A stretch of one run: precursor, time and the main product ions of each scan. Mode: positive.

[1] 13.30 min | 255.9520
Ion m/z	rel_int
97.926	21.8
111.981	16.9
119.083	19.6
120.067	18.2
137.032	16.9
140.917	77.3
146.100	23.1
158.929	100.0
172.928	22.7
177.921	16.9
186.926	21.8
186.969	16.4
204.935	29.3
217.851	16.4
226.861	23.6
226.924	18.7
232.854	16.4
249.062	19.1

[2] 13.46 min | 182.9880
Ion m/z	rel_int
97.969	33.1
98.959	36.4
100.947	32.2
101.950	32.2
102.939	32.2
114.956	28.1
116.975	100.0
120.954	25.6
123.080	43.0
126.948	23.1
126.966	10.7
139.097	20.7
140.953	41.3
157.017	39.7
159.011	40.5
160.919	25.6
164.882	32.2
174.984	25.6

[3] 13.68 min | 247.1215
Ion m/z	rel_int
123.122	25.3
134.952	19.3
135.053	100.0
138.968	26.5
140.955	24.7
155.904	28.3
156.977	18.7
160.914	21.7
161.898	19.3
162.938	19.9
166.959	23.5
167.920	30.7
168.942	23.5
177.911	25.3
190.986	24.1
194.024	24.1
199.948	27.7
203.951	19.9

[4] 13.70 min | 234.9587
Ion m/z	rel_int
128.992	84.2
152.951	82.5
163.928	63.2
166.964	87.8
173.075	87.8
174.874	94.8
175.142	77.2
176.954	79.0
182.988	100.0
183.909	82.5
188.019	94.8
193.908	87.8
193.944	86.0
195.073	75.5
196.963	66.7
198.923	64.9
220.867	73.7
226.898	73.7

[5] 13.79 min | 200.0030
Ion m/z	rel_int
96.938	28.1
101.952	20.6
116.932	28.1
116.973	23.8
119.976	25.0
120.950	61.2
121.957	29.4
122.948	25.6
125.000	30.6
138.963	61.9
140.954	56.2
152.959	33.7
156.960	100.0
156.980	55.0
157.975	29.4
158.965	30.6
174.979	44.4
176.970	23.8

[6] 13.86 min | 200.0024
Ion m/z	rel_int
87.939	24.8
89.938	32.1
96.936	32.1
116.928	23.4
116.976	28.5
120.955	26.3
121.954	32.8
124.935	24.8
137.944	29.2
138.949	100.0
139.948	22.6
146.855	24.8
150.957	27.7
156.960	99.3
158.968	27.0
166.969	35.8
174.977	23.4
176.985	27.7

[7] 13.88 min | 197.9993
Ion m/z	rel_int
79.101	23.1
105.070	25.6
106.992	61.1
120.952	84.3
121.957	43.8
122.948	40.5
136.913	40.5
138.955	100.0
139.957	35.5
140.954	23.1
150.910	30.6
156.932	38.0
156.964	60.4
157.961	48.8
157.986	22.3
158.971	29.8
174.971	76.0
176.977	30.6

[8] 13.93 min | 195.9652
Ion m/z	rel_int
108.063	29.8
120.959	45.5
133.960	46.3
135.138	38.8
138.955	76.0
156.964	100.0
157.958	35.5
172.945	24.8
174.976	63.6
192.983	33.9

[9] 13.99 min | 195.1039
Ion m/z	rel_int
93.022	38.7
110.009	26.1
115.968	38.7
118.918	38.7
118.960	42.3
120.953	35.1
134.939	39.6
138.951	100.0
140.915	32.4
142.814	20.7
143.088	35.1
147.973	39.6
151.040	32.4
156.962	31.5
166.951	38.7
169.074	44.1
174.931	29.7
174.968	45.0

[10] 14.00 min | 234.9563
Ion m/z	rel_int
113.966	30.8
125.938	48.9
136.918	54.2
145.013	30.8
163.910	33.8
170.961	30.8
177.950	33.8
181.942	32.3
183.907	37.6
184.910	32.3
184.970	48.9
190.105	34.6
190.143	41.4
198.928	100.0
212.921	35.3
213.922	32.3
214.983	38.4
219.925	33.1

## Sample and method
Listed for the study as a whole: Acropora, Porites
Mass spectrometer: maXis
Run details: transect sample: D; material: coral or algae tissue disc; extract: 70% methanol; setting: Vostok island; method: maXis qTOF positive mode
Dataset: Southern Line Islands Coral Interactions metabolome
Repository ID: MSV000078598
